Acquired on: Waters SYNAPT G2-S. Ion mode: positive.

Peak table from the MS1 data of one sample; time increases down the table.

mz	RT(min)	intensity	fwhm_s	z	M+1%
565.368	7.51	2.1e2	4	-	-
187.165	7.52	3.0e2	8	-	-
975.962	7.53	2.1e2	7	-	-
170.149	7.53	2.1e2	5	-	-
1007.127	7.56	4.6e2	7	3	114
1006.460	7.56	4.2e2	11	-	-
980.478	7.56	3.8e2	8	-	-
755.366	7.57	3.7e2	7	-	-
608.382	7.57	3.5e2	9	-	-
413.206	7.58	3.4e2	9	-	-
273.186	7.58	3.4e2	9	-	-
183.133	7.58	3.1e2	22	-	-
150.133	7.59	3.2e2	14	-	-
751.111	7.59	2.7e2	9	-	-
1000.464	7.60	3.8e2	11	3	184
750.854	7.60	2.1e2	3	-	-
561.212	7.61	4.7e2	7	-	-
111.112	7.62	4.7e2	20	-	-
652.407	7.63	3.1e2	8	-	-
366.156	7.64	4.1e2	16	-	-
219.077	7.64	2.0e2	4	-	-
159.080	7.65	3.8e2	23	-	-
177.147	7.66	1.8e2	5	-	-
828.506	7.67	3.0e2	6	-	-
413.211	7.71	3.9e2	4	-	-
517.700	7.71	3.1e2	3	-	-
365.121	7.73	3.9e2	15	-	-
261.146	7.73	2.8e2	11	-	-
413.207	7.74	3.6e2	4	-	-
688.151	7.81	4.5e2	12	-	-
150.134	7.83	2.4e2	12	-	-
308.248	7.85	3.1e2	6	-	-
508.010	7.87	4.0e2	19	-	-
1076.684	7.88	4.4e2	6	-	-
415.224	7.90	4.7e2	16	-	-
1078.281	7.91	4.8e2	11	-	-
1044.478	8.01	3.7e2	7	-	-
688.150	9.22	4.6e2	4	-	-
569.334	9.40	4.5e2	5	-	-
510.692	9.61	4.1e2	10	-	-
1035.360	9.61	3.1e2	14	-	-
293.229	9.63	4.7e2	12	-	-
281.265	9.76	4.1e2	43	-	-
664.248	9.76	3.8e2	15	-	-
335.235	9.78	4.5e2	21	-	-
171.171	9.85	3.0e2	10	-	-
1081.484	9.93	3.7e2	18	-	-
1081.234	9.99	3.5e2	11	-	-
321.257	10.03	4.4e2	31	-	-
341.108	10.05	4.8e2	29	-	-
429.050	10.05	3.6e2	14	-	-
666.262	10.11	3.4e2	14	-	-
367.298	10.14	4.5e2	25	-	-
541.338	10.14	3.4e2	10	-	-
723.407	10.20	2.5e2	12	-	-
690.260	10.23	3.4e2	30	-	-
345.262	10.26	3.8e2	59	-	-
295.243	10.26	3.7e2	14	-	-
1081.741	10.31	3.1e2	25	-	-
513.246	10.31	2.6e2	14	-	-
211.227	10.35	3.6e2	13	-	-
471.333	10.35	3.3e2	18	-	-
335.235	10.38	3.3e2	27	-	-
275.219	10.38	2.1e2	26	-	-
666.266	10.41	3.9e2	17	-	-
495.335	10.41	3.7e2	33	-	-
536.675	10.41	2.8e2	16	-	-
280.254	10.41	2.5e2	16	-	-
511.698	10.44	2.5e2	15	-	-
237.240	10.47	4.0e2	41	-	-
369.258	10.47	3.8e2	48	-	-
508.641	10.47	2.6e2	20	-	-
139.143	10.47	2.0e2	13	-	-
281.268	10.53	4.1e2	11	-	-
410.039	10.56	4.5e2	32	-	-
1007.306	10.56	3.9e2	26	-	-
1022.258	10.59	2.8e2	18	-	-
688.157	10.62	3.8e2	26	-	-
187.165	10.62	3.8e2	37	-	-
283.279	10.62	2.3e2	9	-	-
295.243	10.66	4.1e2	13	-	-
95.105	10.69	2.6e2	13	-	-
601.521	10.74	3.6e2	11	-	-
812.070	10.74	2.4e2	50	-	-
526.672	10.78	4.7e2	14	-	-
410.299	10.78	3.8e2	15	-	-
509.346	10.78	3.7e2	11	-	-
319.239	10.78	3.6e2	21	-	-
1048.273	10.78	3.4e2	33	-	-
283.282	10.81	3.4e2	15	-	-
593.338	10.81	2.2e2	22	-	-
171.170	10.84	4.0e2	133	-	-
496.347	10.84	3.0e2	19	-	-
425.330	10.88	4.4e2	26	-	-
124.045	10.88	4.2e2	64	-	-
1001.276	10.88	2.6e2	9	-	-
882.280	10.88	2.1e2	20	-	-
399.231	10.88	2.0e2	13	-	-
149.045	10.93	2.0e2	39	-	-
293.228	10.96	3.9e2	75	-	-
187.164	10.99	4.0e2	10	-	-
383.282	10.99	2.8e2	26	-	-
319.244	11.03	4.0e2	15	-	-
710.130	11.03	3.3e2	41	-	-
357.252	11.03	3.0e2	21	-	-
950.268	11.06	4.6e2	10	-	-
285.308	11.06	3.2e2	45	-	-
277.236	11.09	3.2e2	19	-	-
643.531	11.09	2.4e2	21	-	-
514.674	11.15	4.5e2	17	-	-
553.301	11.15	4.4e2	35	-	-
979.284	11.15	4.4e2	20	-	-
1052.286	11.15	4.3e2	24	-	-
1029.297	11.18	4.7e2	34	-	-
139.144	11.18	3.8e2	22	-	-
245.245	11.18	3.5e2	45	-	-
522.659	11.18	3.3e2	43	-	-
451.313	11.18	3.1e2	37	-	-
150.133	11.18	2.3e2	50	-	-
359.119	11.18	2.2e2	11	-	-
175.153	11.21	4.0e2	41	-	-
592.063	11.21	3.5e2	22	-	-
623.502	11.21	2.9e2	31	-	-
951.264	11.21	2.4e2	20	-	-
500.367	11.21	2.3e2	20	-	-
810.513	11.25	2.8e2	21	-	-
603.524	11.25	2.5e2	20	-	-
567.322	11.25	2.2e2	15	-	-
688.139	11.28	4.1e2	13	-	-
476.157	11.28	3.3e2	13	-	-
133.086	11.31	3.1e2	11	-	-
410.299	11.31	2.8e2	19	-	-
579.320	11.37	4.0e2	21	-	-
509.013	11.37	3.6e2	56	-	-
1133.423	11.37	3.6e2	28	-	-
228.289	11.37	3.0e2	26	-	-
293.229	11.37	2.9e2	22	-	-
587.500	11.40	3.7e2	36	-	-
610.203	11.40	2.7e2	33	-	-
495.298	11.40	2.6e2	20	-	-
319.240	11.43	4.5e2	36	-	-
567.733	11.43	4.0e2	16	-	-
109.121	11.43	3.3e2	43	-	-
355.304	11.43	3.0e2	28	-	-
437.296	11.43	2.6e2	13	-	-
183.133	11.47	3.1e2	19	-	-
399.190	11.50	4.4e2	7	-	-
514.676	11.50	2.6e2	19	-	-
269.289	11.55	3.6e2	11	-	-
926.523	11.55	3.2e2	20	-	-
567.313	11.55	2.1e2	22	-	-
471.331	11.59	4.8e2	20	-	-
1036.341	11.59	3.9e2	35	-	-
910.527	11.59	2.6e2	17	-	-
539.352	11.59	2.6e2	13	-	-
521.689	11.62	4.3e2	13	-	-
439.278	11.62	3.1e2	13	-	-
472.334	11.62	2.6e2	20	-	-
83.105	11.62	2.2e2	20	-	-
179.071	11.62	2.0e2	8	-	-
615.316	11.65	4.0e2	40	-	-
409.033	11.65	3.2e2	20	-	-
717.481	11.65	3.0e2	30	-	-
369.260	11.65	2.6e2	23	-	-
573.486	11.65	2.1e2	24	-	-
295.244	11.69	4.4e2	20	-	-
299.275	11.69	4.0e2	42	-	-
461.331	11.69	4.0e2	28	-	-
689.156	11.69	3.9e2	22	-	-
385.322	11.69	3.9e2	38	-	-
883.294	11.69	3.8e2	34	-	-
357.255	11.69	3.2e2	19	-	-
652.533	11.69	2.6e2	13	-	-
359.309	11.69	2.2e2	28	-	-
275.219	11.69	1.8e2	17	-	-
369.255	11.72	3.8e2	24	-	-
413.314	11.77	4.7e2	17	-	-
89.079	11.77	4.4e2	30	-	-
514.381	11.77	4.0e2	28	-	-
350.269	11.77	3.7e2	36	-	-
505.183	11.77	3.5e2	22	-	-
133.106	11.77	3.2e2	30	-	-
465.257	11.77	2.6e2	16	-	-
597.328	11.81	4.5e2	15	-	-
380.350	11.81	3.9e2	18	-	-
1080.261	11.81	2.7e2	17	-	-
439.277	11.84	4.1e2	49	-	-
1043.338	11.84	3.2e2	20	-	-
517.181	11.84	1.9e2	17	-	-
547.233	11.87	4.8e2	19	-	-
445.302	11.87	4.0e2	38	-	-
99.004	11.87	3.9e2	34	-	-
531.261	11.87	3.7e2	17	-	-
452.402	11.87	3.4e2	30	-	-
633.324	11.87	3.3e2	21	-	-
604.537	11.87	2.8e2	32	-	-
729.480	11.87	2.7e2	28	-	-
943.518	11.87	2.6e2	15	-	-
421.347	11.90	4.6e2	24	-	-
597.491	11.90	4.5e2	22	-	-
381.099	11.90	2.5e2	42	-	-
902.522	11.94	3.5e2	34	-	-
857.492	11.94	2.9e2	22	-	-
1086.269	11.94	2.7e2	22	-	-
622.791	11.99	2.6e2	19	-	-
81.089	11.99	2.3e2	38	-	-
927.702	12.03	4.0e2	19	-	-
540.451	12.03	3.5e2	22	-	-
83.105	12.03	2.5e2	32	-	-
252.215	12.03	2.0e2	13	-	-
359.117	12.06	4.6e2	13	-	-
524.373	12.06	4.1e2	73	-	-
598.488	12.06	2.7e2	38	-	-
339.243	12.06	2.4e2	13	-	-
293.228	12.06	2.2e2	11	-	-
170.150	12.09	3.6e2	75	-	-
615.264	12.09	2.6e2	17	-	-
593.341	12.12	4.8e2	24	-	-
95.105	12.12	4.4e2	79	-	-
415.331	12.12	4.2e2	42	-	-
354.298	12.12	4.2e2	30	-	-
425.380	12.12	3.8e2	26	-	-
459.313	12.12	3.6e2	18	-	-
595.266	12.12	3.3e2	18	-	-
899.486	12.12	3.3e2	32	-	-
646.792	12.12	2.3e2	9	-	-
908.510	12.16	4.5e2	60	-	-
473.327	12.16	3.9e2	11	-	-
619.302	12.16	3.4e2	26	-	-
840.628	12.16	3.3e2	9	-	-
258.296	12.16	3.2e2	16	-	-
592.283	12.16	3.2e2	17	-	-
885.482	12.16	2.9e2	43	-	-
559.374	12.16	2.5e2	17	-	-
497.348	12.21	4.7e2	30	-	-
897.472	12.21	3.9e2	42	-	-
963.765	12.21	3.8e2	26	-	-
385.252	12.21	2.9e2	15	-	-
496.424	12.25	3.7e2	42	-	-
344.313	12.25	3.6e2	21	-	-
613.517	12.25	2.6e2	32	-	-
417.349	12.28	4.5e2	43	-	-
272.276	12.28	3.6e2	32	-	-
587.494	12.31	4.5e2	38	-	-
375.572	12.31	3.8e2	13	-	-
857.502	12.31	3.4e2	38	-	-
399.340	12.31	3.1e2	23	-	-
947.475	12.35	4.2e2	30	-	-
615.498	12.35	4.1e2	25	-	-
943.521	12.40	4.6e2	23	-	-
923.480	12.40	4.5e2	44	1	67
345.261	12.40	4.3e2	61	-	-
950.263	12.40	4.0e2	90	-	-
258.298	12.40	3.6e2	11	-	-
892.509	12.43	3.7e2	15	-	-
867.486	12.43	3.6e2	27	-	-
325.227	12.43	3.3e2	17	-	-
459.321	12.43	2.8e2	17	-	-
614.440	12.43	2.7e2	15	-	-
121.049	12.43	2.6e2	25	-	-
581.342	12.43	2.4e2	19	-	-
329.334	12.47	3.1e2	25	-	-
889.558	12.47	2.6e2	23	-	-
576.412	12.47	2.6e2	19	-	-
721.492	12.47	2.3e2	15	-	-
767.525	12.50	4.6e2	17	-	-
263.255	12.50	4.2e2	49	-	-
476.158	12.50	4.1e2	25	-	-
385.358	12.50	2.6e2	13	-	-
81.089	12.50	2.3e2	23	-	-
840.615	12.53	4.3e2	21	1	81
810.544	12.53	3.9e2	28	1	75
350.266	12.53	3.7e2	21	-	-
712.518	12.53	3.2e2	17	-	-
928.708	12.53	3.0e2	30	-	-
909.655	12.53	2.7e2	19	-	-
526.436	12.57	4.8e2	13	-	-
877.518	12.57	4.0e2	25	-	-
590.483	12.57	3.2e2	13	-	-
407.288	12.57	2.6e2	21	-	-
227.147	12.62	3.2e2	66	-	-
567.322	12.65	4.6e2	17	-	-
415.333	12.65	4.5e2	13	-	-
369.139	12.65	4.0e2	21	-	-
903.533	12.65	4.0e2	19	-	-
702.425	12.65	3.7e2	11	-	-
725.502	12.65	3.3e2	13	-	-
574.491	12.65	3.0e2	25	-	-
383.326	12.65	2.5e2	27	-	-
330.269	12.69	4.3e2	17	-	-
857.493	12.69	4.0e2	29	-	-
672.497	12.69	3.6e2	13	-	-
743.494	12.69	3.5e2	17	-	-
109.121	12.69	3.1e2	19	-	-
911.703	12.69	3.1e2	26	-	-
400.318	12.69	2.7e2	17	-	-
468.382	12.72	4.6e2	17	-	-
661.462	12.72	4.4e2	21	-	-
888.538	12.72	4.3e2	15	-	-
151.118	12.72	4.1e2	19	-	-
900.508	12.72	3.4e2	28	-	-
891.491	12.72	2.8e2	17	-	-
593.339	12.75	3.9e2	15	-	-
814.529	12.75	2.9e2	19	-	-
407.349	12.79	3.9e2	25	-	-
717.482	12.84	4.8e2	34	-	-
241.255	12.84	4.5e2	62	-	-
678.472	12.84	4.2e2	36	-	-
956.735	12.84	3.5e2	17	-	-
856.491	12.84	2.8e2	13	-	-
549.416	12.84	2.6e2	17	-	-
567.324	12.91	4.7e2	31	-	-
531.409	12.91	4.6e2	30	-	-
452.402	12.91	4.5e2	19	-	-
902.530	12.91	4.2e2	27	-	-
413.333	12.91	4.0e2	28	-	-
955.730	12.91	3.1e2	43	-	-
427.399	12.94	4.5e2	21	-	-
811.511	12.94	3.6e2	25	-	-
324.342	12.94	3.3e2	38	-	-
429.310	12.94	3.0e2	13	-	-
295.245	12.94	2.8e2	24	-	-
631.488	12.97	4.6e2	38	-	-
688.508	12.97	4.1e2	22	-	-
925.487	13.01	4.8e2	34	-	-
949.501	13.01	4.4e2	58	-	-
773.600	13.01	3.8e2	17	-	-
747.564	13.01	3.0e2	15	-	-
599.334	13.06	4.1e2	11	-	-
365.289	13.06	4.0e2	28	-	-
228.252	13.06	3.9e2	45	-	-
887.708	13.06	3.9e2	44	-	-
857.497	13.06	3.4e2	27	-	-
489.670	13.06	2.7e2	26	-	-
280.282	13.10	3.8e2	30	-	-
708.502	13.10	3.7e2	17	-	-
686.524	13.10	2.4e2	21	-	-
265.270	13.13	4.7e2	25	-	-
613.516	13.13	4.3e2	32	-	-
521.463	13.13	4.1e2	38	-	-
590.480	13.13	3.9e2	24	-	-
877.514	13.13	3.6e2	19	-	-
924.498	13.13	3.5e2	29	-	-
444.393	13.13	3.1e2	15	-	-
722.487	13.13	2.8e2	13	-	-
813.518	13.16	4.5e2	17	-	-
413.278	13.16	4.3e2	35	-	-
948.774	13.16	3.9e2	29	-	-
838.535	13.16	3.8e2	70	-	-
847.572	13.16	3.7e2	38	-	-
817.562	13.16	3.6e2	42	-	-
783.483	13.16	3.5e2	45	-	-
759.565	13.16	3.4e2	19	-	-
909.650	13.16	3.4e2	43	-	-
705.488	13.16	2.6e2	17	-	-
649.302	13.20	4.3e2	11	-	-
400.391	13.20	4.3e2	49	-	-
874.588	13.20	3.5e2	43	-	-
89.079	13.20	3.1e2	17	-	-
259.274	13.20	2.9e2	21	-	-
1160.544	13.20	2.5e2	13	-	-
319.302	13.28	4.5e2	23	-	-
768.113	13.28	4.5e2	17	-	-
301.302	13.28	4.4e2	53	-	-
993.693	13.28	4.0e2	21	-	-
466.370	13.28	3.9e2	44	-	-
833.497	13.28	3.6e2	40	-	-
540.454	13.32	4.5e2	34	-	-
195.143	13.32	3.6e2	27	-	-
170.151	13.32	3.2e2	36	-	-
385.306	13.32	3.1e2	15	-	-
941.493	13.35	4.5e2	78	-	-
592.501	13.35	4.1e2	27	-	-
910.696	13.35	3.5e2	32	-	-
435.380	13.35	3.0e2	19	-	-
588.508	13.38	3.4e2	21	-	-
383.324	13.42	4.3e2	43	-	-
509.464	13.42	4.3e2	25	-	-
505.400	13.47	4.7e2	36	-	-
533.424	13.47	4.5e2	38	-	-
523.410	13.47	4.3e2	13	-	-
124.108	13.47	4.1e2	53	-	-
897.660	13.47	4.0e2	15	-	-
789.546	13.47	3.7e2	31	-	-
670.558	13.47	3.6e2	15	-	-
788.589	13.47	3.3e2	23	-	-
872.722	13.47	3.2e2	15	-	-
613.524	13.47	3.0e2	15	-	-
633.431	13.51	3.8e2	17	-	-
815.550	13.51	3.7e2	17	-	-
241.256	13.51	3.5e2	23	-	-
660.500	13.54	4.8e2	72	-	-
797.579	13.54	4.8e2	42	-	-
616.501	13.54	3.7e2	23	-	-
1047.665	13.57	4.7e2	29	-	-
941.519	13.61	4.0e2	25	-	-
71.104	13.61	3.7e2	21	-	-
875.607	13.61	3.5e2	17	-	-
672.502	13.64	4.7e2	15	-	-
521.462	13.64	4.4e2	21	-	-
